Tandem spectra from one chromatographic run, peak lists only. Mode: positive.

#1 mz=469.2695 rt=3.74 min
89.0602 <37>
102.0679 <12>
133.0861 <100>
166.0885 <10>
177.1124 <66>
188.1025 <10>
221.1390 <17>
283.1753 <14>
349.1826 <15>
467.2500 <13>

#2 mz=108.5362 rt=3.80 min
79.0173 <47>
88.0230 <100>
96.0067 <41>
97.0284 <32>

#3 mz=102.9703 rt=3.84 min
79.0164 <37>
84.9605 <100>
88.0211 <19>
97.0321 <16>
100.0371 <15>
102.9694 <28>

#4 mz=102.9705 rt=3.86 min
79.0223 <24>
84.9604 <100>
88.0235 <60>
88.0660 <9>
97.0283 <37>
102.9709 <36>

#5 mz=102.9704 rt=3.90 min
79.0192 <4>
84.9607 <100>
88.0217 <24>
102.9697 <72>

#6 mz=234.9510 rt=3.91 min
198.9313 <16>
204.1278 <12>
234.9536 <100>

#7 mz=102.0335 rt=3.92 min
79.0168 <9>
84.9610 <100>
88.0247 <40>
97.0340 <11>

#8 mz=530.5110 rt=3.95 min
87.0438 <32>
102.0693 <26>
233.0723 <40>
478.7702 <28>
480.1323 <26>
488.8204 <28>
498.4942 <100>
507.5010 <65>
507.9956 <37>
519.9790 <32>

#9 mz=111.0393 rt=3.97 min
74.9753 <86>
75.9449 <52>
88.0221 <95>
93.9510 <43>
97.0287 <100>
111.0389 <77>

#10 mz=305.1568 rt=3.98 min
165.0227 <6>
212.0391 <4>
215.9626 <4>
222.1196 <4>
235.8266 <4>
240.9282 <3>
245.1498 <12>
252.8717 <4>
268.1846 <4>
305.1558 <100>

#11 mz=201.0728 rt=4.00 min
106.9428 <7>
116.9735 <9>
153.0808 <11>
181.9010 <12>
183.0472 <15>
191.9440 <4>
194.9937 <8>
195.9931 <8>
201.0744 <100>

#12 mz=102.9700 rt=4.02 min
84.9627 <78>
88.0224 <100>
97.0281 <32>
102.9670 <19>

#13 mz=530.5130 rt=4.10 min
174.0694 <47>
177.1159 <52>
218.1063 <73>
233.0663 <85>
251.0977 <77>
283.1768 <53>
500.2610 <52>
507.4944 <83>
518.8626 <100>
519.5053 <48>

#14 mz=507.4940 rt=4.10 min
181.0482 <13>
319.9365 <12>
395.4761 <15>
395.9827 <13>
453.9441 <14>
490.0264 <14>
498.4940 <94>
498.6682 <13>
498.9962 <23>
507.5008 <100>

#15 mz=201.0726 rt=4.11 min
123.0715 <7>
176.9679 <5>
184.9659 <11>
191.9373 <8>
194.9120 <4>
195.9096 <5>
201.0720 <100>

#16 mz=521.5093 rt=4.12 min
133.0862 <19>
177.1110 <15>
365.6808 <12>
448.1935 <13>
498.4943 <27>
498.9906 <15>
507.4989 <100>
507.9988 <32>
510.0022 <11>
514.7911 <11>

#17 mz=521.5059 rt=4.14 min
117.0922 <24>
395.4770 <23>
455.0128 <17>
498.4865 <51>
498.9855 <44>
507.5025 <100>
508.0070 <48>
509.4858 <18>
518.4746 <19>
519.2949 <35>

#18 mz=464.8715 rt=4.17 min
296.8385 <69>
314.8593 <100>
333.8781 <64>
350.8763 <64>
374.8219 <62>
391.7910 <58>
394.8216 <74>
428.8503 <62>
446.8511 <81>
446.8923 <62>

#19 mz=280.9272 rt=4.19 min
151.0601 <34>
191.9425 <30>
202.9486 <100>
211.9619 <30>
224.8911 <32>
262.9406 <31>
269.9135 <57>
270.9197 <34>
271.9162 <59>
279.0790 <60>

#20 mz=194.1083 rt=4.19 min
89.0598 <18>
136.0446 <12>
140.9673 <8>
156.9598 <12>
158.9686 <12>
174.9760 <38>
175.9783 <9>
176.0241 <12>
176.9793 <100>
194.1114 <17>

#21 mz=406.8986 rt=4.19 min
194.9511 <42>
232.9344 <100>
241.9404 <37>
245.1395 <42>
303.1375 <39>
363.2021 <43>
369.3691 <46>
388.9145 <48>
397.4666 <42>
399.0137 <52>

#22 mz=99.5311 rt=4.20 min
80.9916 <13>
82.0120 <8>
88.0232 <100>
91.0289 <15>
97.0064 <15>
97.0275 <18>
97.9917 <3>

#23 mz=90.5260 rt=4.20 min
79.0189 <100>
88.0252 <42>

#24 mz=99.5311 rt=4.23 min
78.9944 <9>
79.0198 <23>
80.9944 <12>
88.0226 <100>
91.0260 <18>
96.0016 <10>
97.0280 <30>

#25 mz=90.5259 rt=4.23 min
79.0177 <25>
88.0238 <100>

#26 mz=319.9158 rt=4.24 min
86.9921 <85>
228.8760 <100>
230.9405 <81>
233.0271 <88>
233.1097 <95>
252.8476 <84>
259.0102 <78>
260.9126 <97>
285.8184 <72>
318.2075 <87>

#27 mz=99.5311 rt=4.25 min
79.0198 <29>
79.0711 <4>
88.0247 <100>
97.0068 <20>
97.0290 <93>

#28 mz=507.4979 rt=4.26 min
134.0916 <17>
249.9216 <19>
301.0167 <17>
386.4655 <27>
428.9243 <22>
457.8404 <17>
480.4674 <21>
488.8255 <19>
498.4892 <74>
507.4993 <100>

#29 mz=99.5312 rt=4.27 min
79.0147 <13>
82.0178 <11>
88.0237 <100>
90.0196 <10>
92.0394 <9>
96.0116 <17>
96.9827 <5>
97.0057 <12>
97.0288 <34>
98.0266 <14>

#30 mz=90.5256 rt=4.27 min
82.5103 <7>
88.0229 <100>

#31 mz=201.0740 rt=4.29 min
155.9747 <7>
159.9708 <12>
165.1667 <7>
182.9823 <6>
184.9679 <23>
199.0981 <9>
201.0728 <100>

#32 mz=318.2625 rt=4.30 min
199.1684 <61>
200.1776 <6>
202.1102 <3>
205.9156 <4>
224.8873 <4>
232.9277 <5>
269.9218 <3>
299.8978 <4>
309.9169 <4>
318.2626 <100>

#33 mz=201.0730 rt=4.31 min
135.0783 <5>
182.9773 <14>
183.1527 <5>
183.9820 <4>
184.9758 <6>
194.9912 <4>
201.0750 <100>

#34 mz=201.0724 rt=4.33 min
179.0168 <5>
182.9555 <6>
184.9696 <7>
188.0721 <8>
191.9427 <9>
201.0747 <100>

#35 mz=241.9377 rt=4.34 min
185.8995 <27>
192.9843 <26>
193.9447 <24>
211.9552 <55>
222.9273 <23>
230.9359 <28>
231.9256 <36>
231.9399 <44>
232.9365 <100>
239.9346 <28>

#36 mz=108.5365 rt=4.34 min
88.0230 <38>
89.0079 <32>
89.5087 <34>
90.5249 <36>
97.5173 <100>
98.5158 <42>
98.6105 <12>
99.5323 <32>
99.9485 <20>
108.5404 <26>

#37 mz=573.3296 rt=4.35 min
89.0607 <12>
117.0910 <14>
235.8985 <11>
310.9042 <11>
381.8742 <11>
428.8531 <9>
538.3329 <9>
570.8532 <14>
571.3415 <12>
573.3350 <100>

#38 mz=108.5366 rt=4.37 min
86.0069 <21>
87.0073 <100>

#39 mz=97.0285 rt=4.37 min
96.9941 <28>
97.0085 <100>

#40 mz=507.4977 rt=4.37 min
147.1106 <17>
197.9112 <20>
229.9216 <45>
296.8654 <25>
330.2037 <16>
400.8656 <17>
498.4968 <80>
499.0002 <50>
505.3371 <30>
507.4933 <100>

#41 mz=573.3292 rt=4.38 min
134.0892 <18>
236.8993 <18>
389.8475 <19>
397.8922 <18>
429.8467 <26>
449.1727 <20>
458.8309 <19>
467.8388 <20>
570.3254 <18>
573.3304 <100>

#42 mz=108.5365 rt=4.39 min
79.0189 <87>
88.0242 <100>
90.9463 <14>
91.0281 <77>
97.0324 <34>
97.9882 <6>
98.0170 <63>
100.0323 <98>

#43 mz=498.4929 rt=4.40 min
229.9212 <100>
328.1414 <72>
364.3394 <79>
368.8116 <79>
376.7947 <84>
385.0095 <82>
400.8683 <78>
424.8391 <69>
483.1458 <65>
498.5002 <67>

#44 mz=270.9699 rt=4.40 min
176.8944 <23>
193.9480 <17>
198.9137 <22>
209.0788 <22>
216.9429 <31>
230.9381 <18>
234.9501 <100>
250.9048 <24>
252.9620 <52>
260.9109 <17>

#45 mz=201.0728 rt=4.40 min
87.0304 <8>
99.0436 <5>
165.9252 <10>
192.9625 <11>
201.0732 <100>

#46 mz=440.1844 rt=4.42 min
201.1615 <14>
209.0865 <14>
232.9962 <17>
367.0120 <26>
392.8543 <12>
402.1896 <15>
408.2793 <12>
419.8738 <12>
431.1833 <21>
440.1880 <100>

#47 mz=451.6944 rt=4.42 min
193.1214 <40>
241.0746 <37>
387.8626 <43>
388.1836 <39>
420.1732 <46>
431.1797 <97>
431.7979 <39>
440.1772 <100>
441.6924 <50>
448.7603 <38>

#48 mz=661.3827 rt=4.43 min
103.0748 <16>
314.1579 <14>
369.8382 <14>
421.8032 <18>
441.3168 <14>
518.3986 <22>
587.0692 <14>
614.7432 <14>
643.1539 <13>
661.3824 <100>

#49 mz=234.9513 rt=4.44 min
171.0447 <22>
185.9034 <23>
198.9325 <17>
202.9495 <17>
203.9423 <18>
207.0584 <18>
216.9328 <13>
216.9560 <14>
219.0558 <25>
234.9481 <100>

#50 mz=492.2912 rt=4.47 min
180.1064 <27>
223.9254 <22>
242.0283 <24>
363.9497 <31>
369.8410 <26>
371.2378 <28>
406.8618 <22>
474.8616 <24>
490.2979 <35>
492.2908 <100>

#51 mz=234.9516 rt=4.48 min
163.0222 <15>
167.0292 <16>
180.8944 <15>
208.9577 <11>
209.0656 <11>
211.9568 <16>
216.9380 <11>
219.0559 <10>
226.1614 <16>
234.9529 <100>

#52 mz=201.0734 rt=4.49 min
170.9614 <7>
182.9801 <2>
184.9699 <5>
201.0707 <100>

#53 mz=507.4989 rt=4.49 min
103.0752 <27>
299.9261 <26>
321.9297 <30>
436.8280 <29>
464.1711 <23>
489.4942 <29>
490.8056 <22>
498.4912 <75>
505.2734 <52>
507.5015 <100>

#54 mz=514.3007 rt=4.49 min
103.0746 <43>
117.0908 <55>
191.1579 <24>
195.0603 <26>
298.1707 <24>
342.8340 <28>
351.3973 <22>
386.1993 <33>
400.8491 <24>
514.3063 <100>

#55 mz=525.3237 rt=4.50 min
87.0786 <37>
89.0574 <30>
103.0760 <100>
177.1136 <51>
217.1274 <48>
295.8662 <31>
306.2125 <35>
333.8450 <35>
342.8388 <40>
509.5014 <39>

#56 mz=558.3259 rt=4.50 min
103.0760 <18>
320.1887 <10>
419.2455 <8>
428.8465 <9>
513.1236 <8>
523.8181 <8>
549.2211 <7>
555.3179 <16>
555.8168 <20>
558.3316 <100>

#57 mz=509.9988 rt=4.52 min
207.0588 <11>
229.9316 <9>
292.9810 <11>
368.9813 <10>
458.7969 <13>
485.2332 <9>
498.4893 <77>
500.7352 <10>
507.5006 <100>
508.0109 <29>

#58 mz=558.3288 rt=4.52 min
171.1442 <10>
207.0536 <9>
488.1351 <10>
493.2327 <9>
516.1340 <11>
551.2678 <10>
555.3179 <14>
555.3477 <14>
555.8630 <23>
558.3256 <100>

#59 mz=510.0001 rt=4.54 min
229.9193 <17>
248.9150 <15>
333.3841 <13>
342.9237 <18>
362.9281 <13>
498.4911 <28>
498.9931 <21>
507.5004 <100>
507.9578 <13>
508.0062 <45>

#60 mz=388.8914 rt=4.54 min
145.0541 <42>
185.9133 <39>
291.0768 <35>
292.9017 <49>
309.9059 <36>
339.9059 <35>
345.0915 <36>
368.8701 <43>
370.8872 <100>
388.8963 <91>

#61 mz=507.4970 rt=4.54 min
303.3715 <13>
312.3828 <15>
446.8521 <18>
449.4482 <13>
451.4958 <15>
480.3450 <14>
498.4879 <39>
498.6911 <14>
505.2318 <13>
507.4976 <100>

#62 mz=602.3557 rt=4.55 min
151.0841 <5>
165.1159 <5>
235.1460 <6>
313.0198 <6>
467.3495 <6>
582.4373 <6>
599.3432 <10>
599.8478 <13>
600.3840 <11>
602.3561 <100>

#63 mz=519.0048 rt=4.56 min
238.9540 <16>
299.9257 <11>
341.9873 <10>
489.2916 <10>
498.4904 <31>
498.9955 <12>
500.4929 <13>
504.1965 <10>
507.5019 <100>
507.9945 <33>

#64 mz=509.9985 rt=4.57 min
259.9335 <15>
451.4873 <13>
453.9569 <10>
474.9113 <10>
480.5291 <10>
489.9011 <10>
498.4869 <27>
507.5004 <100>
508.0021 <21>
508.4964 <14>

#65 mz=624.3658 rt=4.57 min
103.0754 <45>
117.0889 <35>
133.0859 <34>
246.1435 <33>
352.0317 <33>
453.3141 <40>
540.5854 <46>
587.0811 <42>
621.8781 <44>
622.0228 <100>

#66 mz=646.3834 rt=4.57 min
103.0745 <12>
147.1012 <10>
235.1577 <13>
253.1483 <11>
279.0733 <9>
489.0983 <10>
558.9274 <9>
643.3744 <15>
644.0041 <9>
646.3799 <100>

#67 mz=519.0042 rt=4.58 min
229.9164 <16>
395.4729 <15>
498.4930 <58>
498.9976 <21>
499.0708 <16>
507.4989 <100>
508.0009 <17>
508.5000 <16>
517.2761 <20>
519.0038 <24>

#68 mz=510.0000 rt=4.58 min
215.0619 <10>
317.2104 <12>
319.9370 <12>
453.9468 <17>
464.0198 <12>
498.4950 <32>
498.9881 <13>
501.8302 <11>
507.4977 <100>
507.9913 <37>

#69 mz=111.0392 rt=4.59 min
88.0367 <23>
90.5241 <49>
97.1230 <7>
98.1950 <5>
99.5319 <100>
99.6824 <8>

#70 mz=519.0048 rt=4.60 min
89.0615 <15>
151.1058 <13>
163.0131 <10>
395.4885 <12>
498.4913 <47>
498.9844 <13>
507.4995 <100>
507.6020 <10>
508.0067 <14>
516.5013 <14>

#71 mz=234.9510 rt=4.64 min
145.0189 <21>
157.9226 <6>
159.0329 <19>
193.9507 <25>
198.9322 <22>
208.0849 <8>
217.9466 <15>
219.0599 <16>
224.1491 <8>
234.9516 <100>

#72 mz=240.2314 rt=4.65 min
89.0591 <10>
97.0996 <7>
109.1004 <10>
151.0951 <15>
173.9368 <10>
173.9666 <9>
192.0698 <11>
194.9085 <11>
213.9250 <10>
240.2318 <100>

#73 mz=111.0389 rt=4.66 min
79.0172 <19>
87.0073 <22>
88.0228 <100>
90.0084 <4>
97.0289 <79>
100.0344 <25>

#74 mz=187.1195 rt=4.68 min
134.9380 <21>
152.9608 <21>
154.9604 <32>
170.9639 <27>
172.9515 <15>
181.8333 <7>
182.0368 <27>
183.8870 <5>
187.1195 <100>

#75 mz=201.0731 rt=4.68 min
120.0590 <6>
182.9037 <4>
182.9787 <5>
183.1003 <2>
183.9411 <13>
191.9386 <6>
194.9865 <5>
201.0749 <100>

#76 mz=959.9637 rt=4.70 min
433.0995 <4>
589.1585 <3>
632.2335 <3>
718.3547 <3>
811.6177 <3>
875.6992 <5>
942.9282 <3>
953.1476 <4>
957.9894 <4>
959.9668 <100>

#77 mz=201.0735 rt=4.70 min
184.0282 <7>
194.9934 <23>
198.1266 <12>
201.0741 <100>

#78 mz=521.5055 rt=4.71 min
330.9567 <14>
339.9851 <18>
346.0420 <14>
433.9569 <13>
498.4969 <58>
507.4927 <100>
507.9975 <32>
508.4974 <31>
516.5011 <45>
518.8320 <23>

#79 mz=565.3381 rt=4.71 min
103.0736 <21>
144.1083 <16>
269.1628 <17>
379.8443 <17>
400.7904 <18>
419.8292 <15>
528.3607 <15>
562.3253 <16>
563.3619 <21>
565.3368 <100>

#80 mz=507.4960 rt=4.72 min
170.9807 <21>
282.0856 <21>
321.9282 <22>
351.9854 <20>
402.8253 <21>
428.8575 <20>
452.7858 <22>
483.7954 <28>
498.4965 <54>
507.4943 <100>

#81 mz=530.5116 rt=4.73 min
103.0759 <43>
253.9184 <30>
360.8713 <27>
363.8043 <28>
391.3554 <31>
423.4825 <26>
435.2256 <29>
498.4957 <51>
507.4975 <100>
528.5927 <30>

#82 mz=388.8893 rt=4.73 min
177.1136 <22>
329.8801 <29>
348.3881 <22>
352.8764 <49>
354.8818 <35>
368.8885 <44>
370.8865 <45>
386.8880 <35>
387.2336 <38>
388.8926 <100>

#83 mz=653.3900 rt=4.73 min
178.1102 <8>
230.1431 <6>
437.8345 <6>
515.1144 <6>
566.8254 <7>
586.7916 <6>
648.3871 <6>
650.9034 <7>
651.3733 <10>
653.3898 <100>

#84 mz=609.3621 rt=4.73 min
206.1449 <8>
281.1671 <8>
349.8984 <9>
449.2580 <9>
466.7989 <9>
497.8172 <11>
580.0807 <8>
606.8958 <13>
607.3826 <9>
609.3647 <100>

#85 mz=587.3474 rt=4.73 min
161.1190 <14>
177.0533 <17>
382.8058 <15>
423.4840 <19>
469.8302 <15>
514.7645 <13>
543.7827 <14>
560.8024 <16>
584.3170 <14>
587.3435 <100>

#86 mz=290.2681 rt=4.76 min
203.9136 <29>
242.2451 <48>
242.9191 <30>
248.9367 <27>
251.9244 <43>
260.9081 <48>
261.9065 <31>
268.8961 <27>
271.9557 <23>
290.2644 <100>

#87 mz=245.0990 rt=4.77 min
125.1297 <2>
133.0190 <11>
156.1454 <16>
165.9294 <10>
195.9067 <18>
212.9207 <17>
225.9966 <11>
228.0563 <9>
238.9257 <6>
245.0988 <100>

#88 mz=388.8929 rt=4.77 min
254.8760 <40>
292.9073 <61>
310.9153 <41>
314.8634 <40>
316.8365 <73>
334.8567 <70>
368.8737 <69>
370.8813 <100>
387.1333 <51>
388.8889 <46>

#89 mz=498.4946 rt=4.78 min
89.0585 <33>
107.0724 <32>
133.0854 <32>
193.1216 <43>
386.6838 <38>
393.1292 <32>
441.5228 <45>
477.8316 <33>
490.8213 <30>
498.4915 <100>

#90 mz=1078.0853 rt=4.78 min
157.0447 <12>
157.0832 <100>
157.1107 <19>
158.0886 <15>
488.1051 <7>
829.1257 <12>
835.7229 <11>
892.9724 <10>
1006.5258 <7>
1032.3267 <8>

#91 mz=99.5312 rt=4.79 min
79.0176 <15>
82.0254 <10>
88.0239 <100>
97.0285 <61>

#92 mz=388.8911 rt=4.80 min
290.9059 <41>
314.8510 <63>
315.8520 <39>
337.8789 <49>
352.8764 <35>
360.3694 <36>
368.8758 <100>
372.8754 <38>
375.8903 <43>
388.8929 <90>

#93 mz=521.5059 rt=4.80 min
250.1371 <18>
293.9071 <16>
297.1618 <16>
349.8961 <23>
359.8867 <17>
498.5002 <60>
499.0000 <20>
507.4960 <100>
507.9977 <26>
508.4902 <16>

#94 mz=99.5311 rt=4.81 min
79.0196 <58>
80.0154 <13>
82.0235 <12>
87.0030 <21>
88.0227 <57>
96.0096 <9>
97.0285 <100>

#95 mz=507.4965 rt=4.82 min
208.9773 <19>
231.1413 <19>
232.9861 <18>
391.8750 <18>
413.9399 <20>
435.8533 <18>
454.9353 <23>
498.4886 <51>
505.3487 <31>
507.4994 <100>

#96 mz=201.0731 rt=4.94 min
182.9852 <10>
191.9514 <9>
192.9444 <13>
201.0726 <100>

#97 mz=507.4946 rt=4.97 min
247.9272 <30>
335.8620 <31>
393.4211 <30>
452.4998 <28>
471.8001 <30>
498.5052 <95>
498.5732 <26>
498.6503 <49>
504.9590 <40>
507.4964 <100>

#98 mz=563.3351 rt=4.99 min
158.2064 <5>
205.0901 <4>
280.9054 <5>
374.7950 <4>
398.8549 <4>
409.9040 <5>
420.4810 <4>
463.9741 <4>
485.8185 <4>
563.3386 <100>

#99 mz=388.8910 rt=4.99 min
292.9090 <100>
293.0360 <66>
316.9378 <84>
332.8669 <75>
339.3851 <68>
341.8768 <71>
348.8646 <69>
350.8790 <70>
370.8873 <76>
373.1678 <72>

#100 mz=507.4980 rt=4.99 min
175.9894 <14>
184.0729 <10>
262.9148 <10>
337.3448 <10>
363.8647 <13>
403.2933 <9>
415.9865 <12>
498.4997 <32>
501.3533 <10>
507.4933 <100>

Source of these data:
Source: Homo sapiens
Mass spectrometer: maXis
Preparation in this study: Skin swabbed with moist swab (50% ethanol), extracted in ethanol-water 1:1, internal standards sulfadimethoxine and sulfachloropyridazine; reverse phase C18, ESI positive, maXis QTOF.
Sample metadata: extract: ethanol-water 1:1; material: facial skin swab; method: C18 reverse phase, ESI positive, maXis; clinical group: healthy
Title: Shiseido skin samples
